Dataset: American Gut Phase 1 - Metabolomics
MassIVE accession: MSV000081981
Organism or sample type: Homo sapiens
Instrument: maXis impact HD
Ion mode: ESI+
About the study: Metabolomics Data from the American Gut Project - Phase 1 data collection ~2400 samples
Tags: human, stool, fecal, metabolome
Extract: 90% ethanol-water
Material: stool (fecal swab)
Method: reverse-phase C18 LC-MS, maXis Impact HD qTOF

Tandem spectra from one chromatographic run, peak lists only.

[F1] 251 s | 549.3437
(136.1084;19);
(197.1087;19);
(199.1296;24);
(225.1365;78);
(226.1431;25);
(227.1575;43);
(239.1536;32);
(240.1629;41);
(241.1679;45);
(271.1425;51);
(272.1443;25);
(285.1573;40);
(299.1753;662);
(300.1827;999);
(301.1867;262);
(424.2589;174);
(425.2681;200);
(426.2722;157);
(427.2720;22);
(547.3395;23);
(547.3730;20);
(549.3437;998)

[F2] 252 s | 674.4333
(95.0840;94);
(133.0834;231);
(161.0818;111);
(180.1001;245);
(184.1389;106);
(192.1436;87);
(192.9132;106);
(199.1310;999);
(200.1389;113);
(251.0739;97);
(257.1324;158);
(267.1565;122);
(275.1702;120);
(305.1969;97);
(319.0963;94);
(331.2147;87);
(334.2126;106);
(343.1292;97);
(510.2235;87);
(555.2015;106);
(639.4158;207);
(674.4246;676)

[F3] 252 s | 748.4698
(89.0597;93);
(95.0530;79);
(133.0853;197);
(180.1002;89);
(205.0713;77);
(229.1458;999);
(231.1599;69);
(255.1596;104);
(269.1390;69);
(273.1638;110);
(275.1561;122);
(283.7897;89);
(328.1674;134);
(334.2211;69);
(425.1252;69);
(453.2334;110);
(454.2289;150);
(543.1913;89);
(604.7798;73);
(745.3871;85);
(746.4585;85);
(748.4668;386)

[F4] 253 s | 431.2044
(112.0728;118);
(133.0996;236);
(146.1013;131);
(175.1115;113);
(180.0997;113);
(181.1179;157);
(189.0348;110);
(203.1475;159);
(205.8344;131);
(221.1481;103);
(229.0847;110);
(235.1293;231);
(273.2229;118);
(304.1662;198);
(317.1267;100);
(362.1622;100);
(385.2011;159);
(414.3395;999);
(415.3427;336);
(429.1522;126);
(429.1988;275);
(429.2791;241)

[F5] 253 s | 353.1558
(93.0677;157);
(94.0774;86);
(115.0494;89);
(126.0439;91);
(173.0940;157);
(188.1214;76);
(213.9730;69);
(224.0594;103);
(228.1590;74);
(233.1183;143);
(233.1595;76);
(235.0943;79);
(235.1356;229);
(293.1368;138);
(295.0861;76);
(306.0087;69);
(311.9323;96);
(329.1263;69);
(332.2117;79);
(348.0078;103);
(351.1544;111);
(353.1596;999)

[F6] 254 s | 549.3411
(136.1101;20);
(197.1076;38);
(211.1217;23);
(225.1373;47);
(226.1442;30);
(227.1541;61);
(240.1587;44);
(241.1684;70);
(269.1293;19);
(270.1360;21);
(271.1415;44);
(285.1599;39);
(299.1754;612);
(300.1820;999);
(301.1892;286);
(302.1878;31);
(424.2603;84);
(425.2674;231);
(426.2742;136);
(427.2774;27);
(547.3210;31);
(549.3456;968)

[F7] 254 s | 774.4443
(151.0794;58);
(180.1006;134);
(197.1064;193);
(199.1327;48);
(217.0499;50);
(229.1404;128);
(271.1418;59);
(295.2662;46);
(335.1935;61);
(344.1772;59);
(345.1765;122);
(357.1790;699);
(358.1852;255);
(375.1467;49);
(428.6825;45);
(470.2466;55);
(482.2595;138);
(649.3619;352);
(650.3565;138);
(651.3625;69);
(679.4254;46);
(774.4447;999)

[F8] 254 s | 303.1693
(86.9675;57);
(120.0785;52);
(121.0998;86);
(124.0792;57);
(138.0890;62);
(166.0881;94);
(180.0997;195);
(182.0825;75);
(200.0890;72);
(212.1428;50);
(213.1018;120);
(215.1095;83);
(216.1454;60);
(227.1171;59);
(229.1434;54);
(230.1413;85);
(243.1511;408);
(244.1507;96);
(258.1469;85);
(285.1601;75);
(288.1461;72);
(303.1725;999)

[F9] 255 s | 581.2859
(87.0455;155);
(133.0623;116);
(151.0377;737);
(171.1168;173);
(180.1003;423);
(201.1620;122);
(204.1320;197);
(271.0929;397);
(272.1009;155);
(289.1093;999);
(290.1148;188);
(293.1824;200);
(305.1264;110);
(305.1819;221);
(347.2057;131);
(538.2300;140);
(542.3968;173);
(575.2805;113);
(578.4060;265);
(579.3152;250);
(579.3958;164);
(581.2822;340)

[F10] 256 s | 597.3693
(126.0899;116);
(140.1870;98);
(142.9376;138);
(166.0867;96);
(180.1018;959);
(245.1658;110);
(247.1711;130);
(285.1600;157);
(289.1869;87);
(303.1660;208);
(305.1844;767);
(306.1871;146);
(345.1807;415);
(346.1792;100);
(430.2724;643);
(431.2724;391);
(470.2624;608);
(471.2683;177);
(472.2677;175);
(594.3460;100);
(595.3471;999);
(597.3690;197)

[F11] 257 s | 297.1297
(95.0830;40);
(120.0799;51);
(121.1019;55);
(139.1002;77);
(149.1288;50);
(168.1051;55);
(170.0830;44);
(192.1067;61);
(204.0912;44);
(214.1367;40);
(215.1314;95);
(215.1570;59);
(226.0727;61);
(232.0563;55);
(237.1110;88);
(259.1625;50);
(279.2256;101);
(294.1344;46);
(295.1019;46);
(295.1893;48);
(295.2274;51);
(297.1306;999)

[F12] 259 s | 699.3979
(150.0929;33);
(174.0937;44);
(192.1009;60);
(208.0988;38);
(210.1123;79);
(252.1191;27);
(254.1393;54);
(264.1204;134);
(280.1199;135);
(281.1230;31);
(282.1328;215);
(283.1349;28);
(303.1707;31);
(335.1950;55);
(347.1964;70);
(379.2252;102);
(380.2311;30);
(389.2113;75);
(407.2169;999);
(408.2215;336);
(681.3925;61);
(682.3967;41)

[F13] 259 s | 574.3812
(133.0854;149);
(143.1059;999);
(144.1143;100);
(146.1118;46);
(165.0186;49);
(168.1091;50);
(180.1012;56);
(223.1472;44);
(271.1498;47);
(293.1709;42);
(297.7876;44);
(369.1654;50);
(424.7536;58);
(470.2959;43);
(490.7633;48);
(495.3260;70);
(557.3459;210);
(558.3532;53);
(571.2429;50);
(571.3067;59);
(572.8333;76);
(574.3840;606)

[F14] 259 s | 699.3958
(126.0948;28);
(166.0837;40);
(174.0889;86);
(177.0895;28);
(192.0992;98);
(210.1126;77);
(211.1247;26);
(220.0946;28);
(264.1187;106);
(280.1183;76);
(281.1272;26);
(282.1335;164);
(317.1889;27);
(335.1951;58);
(347.1962;105);
(379.2224;163);
(389.2050;67);
(405.2037;35);
(407.2195;999);
(408.2198;258);
(409.2183;42);
(595.3607;29)

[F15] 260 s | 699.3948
(83.0495;29);
(132.0840;29);
(150.0868;46);
(174.0902;51);
(182.1162;32);
(192.1004;117);
(210.1127;80);
(211.1201;54);
(264.1213;127);
(280.1184;68);
(281.1195;29);
(282.1336;245);
(283.1399;51);
(347.1957;101);
(379.2206;106);
(407.2168;999);
(408.2211;239);
(409.2293;40);
(470.2668;34);
(594.3354;29);
(681.3865;44);
(697.3894;42)

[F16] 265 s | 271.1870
(91.0521;64);
(157.0706;77);
(161.1369;68);
(211.1360;66);
(215.0851;56);
(219.0060;41);
(227.1379;56);
(254.2517;64);
(261.1697;47);
(271.1843;999)

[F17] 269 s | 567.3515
(89.0602;43);
(97.0650;48);
(133.1005;60);
(180.1021;999);
(199.1232;44);
(273.2148;73);
(287.0504;50);
(295.1323;51);
(305.1296;50);
(305.1830;166);
(322.1523;43);
(407.3443;46);
(410.2081;43);
(441.3159;48);
(465.3016;44);
(491.3603;43);
(501.4857;46);
(515.2582;51);
(549.3133;51);
(564.3461;70);
(565.3628;74);
(567.3583;206)

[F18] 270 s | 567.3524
(138.0883;36);
(178.1220;33);
(180.1009;999);
(181.1051;200);
(237.0752;37);
(265.9989;42);
(279.1112;33);
(295.2036;38);
(305.1866;390);
(306.1856;52);
(325.1919;33);
(344.1590;38);
(360.2267;33);
(445.2142;37);
(453.3329;44);
(471.9360;35);
(488.5162;33);
(490.3525;76);
(525.3000;33);
(564.3208;33);
(565.3306;58);
(567.3451;92)

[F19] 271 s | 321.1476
(79.0064;106);
(87.0429;75);
(103.0403;94);
(121.0947;122);
(129.0719;78);
(134.0953;109);
(134.9224;78);
(135.1105;94);
(165.0259;91);
(165.0732;109);
(166.0910;103);
(211.0397;94);
(241.0732;84);
(244.1471;100);
(260.1222;112);
(261.1195;84);
(277.0960;137);
(300.1763;94);
(305.1755;78);
(313.1948;97);
(319.1950;100);
(321.1470;999)

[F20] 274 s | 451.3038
(85.0634;552);
(101.0577;333);
(105.0708;323);
(133.0661;375);
(143.0843;520);
(147.1060;333);
(157.0968;479);
(173.1468;333);
(191.1378;479);
(196.1352;343);
(197.1197;354);
(217.1636;323);
(222.0529;354);
(227.0801;458);
(257.1637;354);
(313.1524;354);
(326.1638;343);
(365.2288;343);
(406.3036;999);
(407.3134;520);
(409.7241;395);
(449.2483;500)

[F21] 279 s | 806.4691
(162.0947;75);
(173.1093;62);
(180.1025;999);
(181.1000;114);
(210.1148;160);
(239.1616;71);
(277.1255;60);
(295.1334;71);
(299.1383;62);
(303.1635;124);
(305.1866;200);
(389.2080;280);
(415.6703;66);
(504.2955;60);
(509.2350;62);
(514.2897;616);
(515.2982;105);
(530.3488;62);
(656.2424;64);
(731.4910;60);
(743.0660;62);
(806.4757;190)

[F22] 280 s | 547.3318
(240.1697;89);
(255.1456;337);
(256.1512;226);
(257.1620;145);
(267.1156;108);
(290.1982;92);
(299.1802;134);
(302.1900;92);
(305.1956;92);
(333.1753;105);
(340.1906;113);
(348.2102;129);
(389.2116;92);
(420.2826;105);
(422.2435;849);
(423.2502;271);
(425.2697;100);
(512.3260;95);
(545.2603;92);
(545.3043;150);
(545.3505;142);
(547.3365;999)

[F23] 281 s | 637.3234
(144.0790;58);
(162.1087;60);
(165.0967;58);
(176.1033;54);
(180.1026;314);
(206.0740;50);
(281.1262;53);
(301.1565;54);
(317.1682;54);
(345.0813;51);
(345.1448;999);
(346.1467;177);
(347.9351;51);
(353.1906;53);
(443.3323;55);
(491.7676;66);
(552.3217;55);
(558.9211;77);
(634.3978;70);
(635.3313;80);
(635.3955;206);
(637.3204;196)

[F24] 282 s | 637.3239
(83.0866;44);
(102.0664;46);
(162.0939;49);
(180.0990;123);
(189.0430;46);
(293.2052;44);
(305.0624;60);
(313.1961;64);
(315.1699;57);
(323.1833;67);
(329.3690;47);
(337.2084;53);
(342.2274;59);
(345.1443;999);
(346.1490;164);
(346.1824;46);
(385.2382;46);
(428.7605;48);
(442.8757;70);
(539.3174;48);
(635.3962;181);
(637.3166;84)

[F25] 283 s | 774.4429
(133.0976;62);
(180.1012;999);
(258.1285;67);
(303.1671;182);
(306.1898;73);
(309.1140;56);
(320.1839;64);
(345.1828;132);
(357.1824;341);
(358.1782;62);
(359.1988;115);
(360.2181;78);
(388.1538;55);
(437.2253;53);
(439.5233;56);
(462.2047;87);
(482.2619;182);
(483.2192;56);
(484.2815;259);
(529.1185;59);
(771.4131;76);
(772.3788;72)

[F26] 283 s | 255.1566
(80.9487;46);
(81.0665;77);
(89.9842;82);
(91.1178;44);
(107.0837;90);
(120.0821;80);
(123.0389;82);
(127.0552;64);
(135.1240;77);
(138.1358;90);
(180.0260;90);
(199.0976;49);
(217.0572;77);
(228.1412;93);
(236.2381;64);
(237.1235;70);
(249.1302;111);
(252.0688;57);
(255.1579;999)

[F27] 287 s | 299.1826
(95.0777;22);
(107.0865;11);
(108.0799;29);
(120.0816;26);
(122.0890;10);
(124.0657;11);
(126.0892;26);
(132.0913;12);
(150.0909;22);
(162.0885;13);
(163.1537;12);
(166.0839;38);
(168.1023;115);
(180.1018;248);
(181.1028;27);
(279.2322;13);
(283.1755;10);
(291.1770;14);
(293.1457;11);
(293.1825;30);
(296.2791;14);
(299.1819;999)

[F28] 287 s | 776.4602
(126.0908;31);
(180.1012;830);
(181.1040;149);
(215.1285;39);
(285.1571;28);
(299.1785;20);
(303.1685;81);
(304.1689;26);
(305.1846;179);
(306.1854;24);
(358.1874;19);
(359.1970;361);
(360.2000;92);
(470.2722;22);
(471.2764;15);
(472.2800;15);
(484.2215;29);
(484.2801;999);
(485.2831;324);
(486.2863;50);
(488.3014;19);
(776.4600;100)

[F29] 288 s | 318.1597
(83.0822;31);
(120.0792;55);
(121.0916;78);
(126.0927;117);
(139.0956;35);
(171.1321;41);
(178.0569;35);
(180.1018;999);
(181.1036;201);
(188.0381;41);
(204.0307;53);
(206.0492;220);
(218.0789;28);
(222.0466;48);
(224.0569;239);
(225.0661;30);
(235.2126;29);
(242.0690;232);
(243.0723;27);
(303.1724;27);
(305.1887;64);
(318.1606;40)

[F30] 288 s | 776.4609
(126.0904;13);
(166.0849;15);
(180.1007;884);
(181.1044;90);
(215.1308;16);
(258.1369;14);
(259.1400;15);
(285.1606;17);
(303.1692;41);
(305.1854;211);
(306.1892;28);
(344.1720;12);
(359.1959;348);
(360.1992;68);
(361.1998;13);
(470.2649;14);
(472.2834;18);
(484.2807;999);
(485.2836;303);
(486.2894;27);
(774.4418;13);
(776.4630;77)

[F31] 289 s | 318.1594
(83.0864;27);
(120.0795;71);
(121.0893;47);
(126.0913;96);
(135.1111;25);
(137.0576;32);
(138.0923;41);
(152.0377;26);
(162.0917;31);
(168.0371;25);
(171.1387;145);
(180.1015;999);
(181.1042;210);
(198.0759;20);
(206.0463;278);
(224.0563;126);
(225.0615;47);
(240.0507;27);
(240.0628;30);
(242.0707;163);
(257.1114;22);
(318.1580;65)

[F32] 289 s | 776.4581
(121.0871;17);
(126.0910;18);
(180.1014;871);
(181.1045;104);
(215.1287;18);
(271.1404;14);
(299.1758;23);
(303.1696;71);
(304.1734;11);
(305.1838;154);
(306.1890;41);
(341.1895;13);
(358.1942;15);
(359.1955;419);
(360.2012;66);
(361.2038;17);
(470.2664;23);
(472.2783;11);
(484.2809;999);
(485.2823;296);
(486.2843;42);
(776.4631;77)

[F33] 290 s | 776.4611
(126.0913;41);
(180.1014;999);
(181.1052;88);
(194.1165;13);
(216.0994;13);
(285.1602;18);
(286.1613;16);
(299.1763;30);
(303.1707;97);
(304.1721;15);
(305.1842;170);
(306.1838;26);
(359.1975;327);
(360.2026;60);
(361.2065;22);
(470.2683;13);
(484.1868;16);
(484.2802;959);
(485.2843;285);
(486.2914;51);
(487.2892;13);
(776.4598;105)

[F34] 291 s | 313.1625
(105.0731;87);
(119.0717;51);
(124.0831;71);
(125.9888;51);
(126.0885;78);
(140.9139;62);
(141.0717;65);
(145.1024;67);
(149.0993;78);
(151.1123;69);
(213.0327;87);
(231.1360;69);
(254.1820;56);
(255.2033;53);
(261.1817;51);
(263.0843;62);
(271.0083;78);
(292.1540;58);
(293.1720;62);
(300.0423;58);
(311.1070;58);
(313.1602;999)

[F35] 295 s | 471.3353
(89.0590;34);
(133.0856;30);
(171.1373;999);
(172.1404;106);
(173.1434;13);
(453.3042;165);
(454.3094;43);
(471.3336;27)

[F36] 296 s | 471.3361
(89.0590;32);
(133.0851;33);
(171.1376;999);
(172.1403;111);
(177.1115;23);
(303.2149;14);
(453.3065;157);
(454.3081;44);
(471.3357;32)

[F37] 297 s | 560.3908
(89.0594;47);
(133.0852;57);
(171.1373;999);
(172.1413;110);
(173.1423;10);
(177.1114;26);
(215.1620;11);
(303.2151;17);
(419.2251;11);
(541.3579;230);
(542.3612;66);
(543.3652;18);
(558.3846;478);
(560.3907;34)

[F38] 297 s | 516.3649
(89.0594;37);
(133.0846;43);
(171.1375;999);
(172.1406;107);
(173.1423;14);
(177.1110;24);
(303.2183;16);
(497.3320;177);
(498.3357;41);
(514.3586;241);
(516.3634;13)

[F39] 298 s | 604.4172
(89.0593;52);
(133.0849;51);
(171.1373;999);
(172.1406;110);
(177.1118;23);
(303.2140;12);
(463.2512;14);
(585.3848;155);
(586.3854;45);
(587.3893;11);
(602.4112;460);
(604.4176;31)

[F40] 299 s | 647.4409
(89.0597;57);
(133.0853;75);
(171.1376;999);
(172.1414;100);
(177.1114;36);
(215.1650;13);
(221.1368;12);
(629.4108;160);
(630.4111;49);
(631.4156;12);
(647.4417;282)

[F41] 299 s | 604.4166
(89.0592;57);
(133.0854;61);
(171.1375;999);
(172.1415;108);
(173.1442;10);
(177.1113;27);
(215.1643;12);
(221.1396;11);
(303.2164;16);
(585.3859;168);
(586.3859;54);
(602.4106;528);
(604.4203;25)

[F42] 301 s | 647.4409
(89.0595;62);
(127.1108;14);
(133.0850;70);
(171.1374;999);
(172.1412;108);
(173.1451;12);
(177.1107;23);
(215.1638;11);
(221.1364;10);
(303.2129;10);
(507.2786;12);
(629.4109;122);
(630.4146;41);
(631.4172;11);
(647.4397;183)

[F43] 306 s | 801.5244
(309.2557;49);
(310.2596;17);
(337.2532;28);
(355.2641;86);
(356.2621;30);
(373.2728;143);
(374.2758;41);
(391.2836;241);
(392.2863;59);
(407.3025;15);
(408.3108;98);
(409.3119;26);
(411.2501;423);
(412.2533;134);
(413.2659;999);
(414.2686;250);
(415.2756;27);
(431.2747;27);
(797.4543;19);
(798.4449;19);
(799.3385;17);
(801.5268;44)

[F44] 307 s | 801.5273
(309.2584;41);
(310.2591;21);
(355.2623;45);
(371.2533;18);
(373.2727;70);
(374.2767;26);
(389.2679;23);
(391.2852;150);
(392.2875;51);
(406.2908;20);
(407.2975;21);
(408.3102;67);
(411.2498;999);
(412.2516;255);
(413.2659;812);
(414.2697;197);
(415.2716;34);
(429.2615;23);
(798.4412;16);
(799.3358;16);
(799.5148;42);
(801.5269;66)

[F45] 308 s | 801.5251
(180.1055;10);
(199.1377;12);
(215.1286;11);
(259.1715;11);
(356.2685;11);
(371.2597;18);
(373.2748;38);
(391.2834;48);
(392.2948;11);
(407.3029;16);
(408.3085;27);
(411.2504;999);
(411.3799;11);
(412.2540;275);
(413.2649;367);
(414.2680;78);
(415.2711;23);
(429.2546;14);
(701.4708;11);
(799.5178;53);
(801.5235;58)

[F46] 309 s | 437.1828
(85.0684;370);
(111.0721;456);
(157.0430;382);
(253.2445;505);
(259.9742;382);
(299.2346;431);
(349.0803;407);
(384.2824;382);
(391.1566;505);
(399.2388;518);
(403.2432;505);
(407.1172;505);
(409.1521;518);
(412.1301;999);
(414.1207;419);
(414.1496;456);
(417.3324;826);
(421.3568;407);
(430.1213;444);
(430.1562;382);
(433.1881;481);
(435.3567;407)

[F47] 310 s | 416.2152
(87.0425;35);
(107.0762;38);
(109.1000;27);
(119.0565;23);
(119.0848;999);
(120.0876;139);
(121.0922;39);
(135.0803;155);
(136.0798;19);
(147.0636;41);
(161.1287;24);
(181.1208;28);
(240.9871;30);
(281.1317;30);
(341.2024;27);
(363.3011;32);
(373.2674;27);
(378.1242;24);
(391.1505;152);
(399.3224;25);
(414.1735;20);
(414.2796;28)

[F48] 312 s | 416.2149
(107.0876;28);
(119.0850;999);
(120.0885;126);
(121.0643;34);
(121.0988;46);
(127.0380;33);
(135.0793;80);
(150.1376;37);
(181.1268;31);
(199.1600;35);
(205.1530;33);
(207.1381;28);
(218.1001;50);
(244.2084;33);
(255.1338;29);
(259.2047;33);
(319.2602;34);
(355.1124;31);
(372.7054;38);
(373.1369;79);
(391.1437;152);
(392.1264;31)

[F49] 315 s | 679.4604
(105.0429;26);
(136.0690;26);
(187.1471;26);
(236.1352;30);
(310.1328;27);
(315.1660;31);
(324.1911;32);
(348.1620;36);
(387.1514;29);
(466.5045;26);
(469.2344;36);
(556.2408;29);
(569.0069;31);
(614.6890;36);
(618.6216;26);
(649.3550;27);
(658.4282;30);
(663.4224;32);
(677.2935;36);
(677.3252;40);
(677.4229;86);
(679.4627;999)

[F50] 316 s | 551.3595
(120.0788;51);
(124.0752;80);
(136.1117;469);
(173.1313;54);
(180.1016;999);
(181.1037;54);
(185.1551;51);
(226.1464;45);
(233.1519;51);
(259.1814;831);
(260.1867;181);
(277.2148;50);
(300.1819;42);
(301.1960;61);
(302.1962;52);
(303.1708;163);
(305.1870;351);
(306.1878;47);
(426.2762;288);
(433.2119;84);
(549.3491;41);
(551.3517;53)

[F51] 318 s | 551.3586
(95.0856;39);
(121.0864;41);
(136.1109;471);
(137.1161;64);
(166.0865;44);
(180.0697;54);
(180.1010;939);
(181.1057;132);
(209.0638;38);
(259.1799;999);
(260.1813;222);
(300.1801;52);
(301.1922;105);
(303.1668;170);
(305.1838;458);
(306.1861;70);
(426.2254;37);
(426.2756;140);
(427.2829;103);
(433.2254;47);
(549.3451;86);
(551.3625;170)

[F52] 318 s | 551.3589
(83.0154;58);
(115.0571;69);
(120.0751;54);
(134.0955;60);
(136.1106;528);
(137.1135;70);
(180.1019;928);
(181.1016;96);
(259.1800;999);
(260.1778;113);
(300.1841;54);
(301.1877;68);
(303.1724;76);
(305.1884;302);
(306.1932;107);
(323.2546;64);
(426.2724;152);
(427.2749;52);
(427.2951;61);
(549.3405;93);
(549.3835;85);
(551.3611;204)

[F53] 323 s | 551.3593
(120.0814;11);
(121.0871;24);
(122.0937;12);
(124.0745;13);
(126.0922;39);
(134.0942;12);
(136.1111;228);
(137.1125;21);
(180.1018;999);
(181.1031;90);
(259.1795;579);
(260.1814;129);
(261.1963;17);
(300.1847;13);
(301.1895;50);
(305.1848;271);
(306.1880;61);
(307.1983;12);
(426.2737;120);
(427.2838;26);
(549.3244;31);
(551.3617;83)

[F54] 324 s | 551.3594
(120.0807;16);
(121.0861;15);
(124.0759;14);
(126.0928;17);
(136.1107;192);
(137.1162;13);
(138.0904;15);
(180.1015;999);
(181.1039;97);
(259.1355;15);
(259.1797;686);
(260.1822;110);
(261.1951;39);
(301.1929;53);
(302.1945;22);
(305.1852;375);
(306.1860;61);
(307.1889;15);
(426.2751;101);
(427.2746;19);
(549.3518;23);
(551.3610;109)

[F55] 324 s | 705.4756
(135.1149;64);
(147.1171;43);
(161.1317;62);
(163.1462;44);
(175.1490;76);
(181.1183;41);
(189.1659;40);
(195.1364;44);
(201.1615;35);
(215.1779;45);
(247.1701;51);
(249.1844;39);
(337.2515;123);
(338.2531;43);
(339.2649;75);
(355.2628;356);
(356.2669;119);
(357.2780;999);
(358.2808;345);
(373.2737;286);
(374.2783;63);
(375.2830;114)

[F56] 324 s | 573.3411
(88.8663;67);
(140.0692;103);
(148.0736;164);
(158.0772;93);
(171.1347;109);
(172.1429;91);
(191.1294;67);
(202.0858;215);
(274.1886;83);
(281.1603;101);
(300.2586;73);
(313.2735;113);
(315.1725;288);
(316.1720;172);
(327.1682;251);
(440.2663;93);
(497.2630;186);
(518.2894;69);
(554.9324;97);
(571.2997;81);
(571.3488;83);
(573.3433;999)

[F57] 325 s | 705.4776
(147.1147;33);
(149.1311;30);
(159.1142;36);
(161.1332;42);
(173.1304;28);
(189.1570;34);
(215.1807;36);
(221.1541;32);
(225.1599;35);
(229.1963;28);
(247.1673;40);
(261.1828;45);
(263.2031;35);
(337.2511;65);
(339.2642;57);
(355.2635;222);
(356.2668;116);
(357.2784;999);
(358.2819;229);
(373.2759;225);
(374.2804;64);
(375.2913;86)

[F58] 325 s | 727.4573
(131.0856;36);
(180.1058;32);
(187.1459;48);
(286.1917;50);
(314.1930;44);
(323.2610;35);
(357.2805;76);
(358.2775;56);
(411.3312;32);
(413.2694;440);
(414.2664;118);
(415.2810;999);
(416.2849;185);
(417.2827;62);
(433.2877;55);
(438.2810;37);
(484.2724;49);
(607.2789;45);
(665.3180;42);
(667.3012;65);
(723.4069;36);
(725.3312;160)

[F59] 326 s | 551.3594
(120.0789;27);
(121.0859;22);
(124.0778;47);
(136.1113;275);
(149.0923;24);
(180.1008;999);
(181.1059;89);
(227.1496;28);
(237.1571;22);
(259.1809;427);
(260.1826;56);
(261.1946;51);
(292.2221;22);
(301.1911;44);
(305.1850;315);
(306.1855;86);
(307.1950;32);
(426.2706;93);
(427.2710;42);
(433.2244;21);
(548.3215;61);
(551.3633;36)

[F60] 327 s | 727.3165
(89.0611;114);
(144.0906;97);
(184.1214;112);
(225.1647;122);
(226.1667;180);
(282.1391;89);
(284.2130;95);
(285.1903;139);
(300.1470;91);
(413.2609;382);
(415.2838;646);
(427.2022;89);
(518.5960;112);
(605.2995;101);
(607.2743;156);
(611.3918;108);
(665.3074;158);
(667.2908;374);
(703.3037;129);
(725.3357;636);
(725.4316;156);
(727.3197;999)

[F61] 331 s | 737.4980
(120.0818;70);
(124.0757;100);
(147.0823;80);
(152.0619;74);
(171.1217;66);
(174.1148;80);
(195.1090;58);
(199.1378;88);
(241.0320;78);
(252.9837;72);
(303.1697;173);
(437.2260;74);
(471.1945;74);
(481.2544;64);
(605.2727;62);
(679.2937;150);
(695.3450;72);
(727.9080;70);
(733.4744;169);
(734.4333;72);
(735.5073;60);
(737.5031;999)

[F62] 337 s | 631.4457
(89.0590;54);
(133.0852;59);
(177.1110;29);
(199.1685;999);
(200.1716;112);
(243.1951;11);
(613.4169;158);
(614.4199;43);
(615.4226;13);
(631.4457;232)

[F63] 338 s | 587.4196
(89.0594;45);
(133.0849;47);
(177.1122;18);
(199.1688;999);
(200.1722;133);
(201.1720;10);
(331.2467;13);
(569.3893;126);
(570.3934;37);
(587.4199;110)
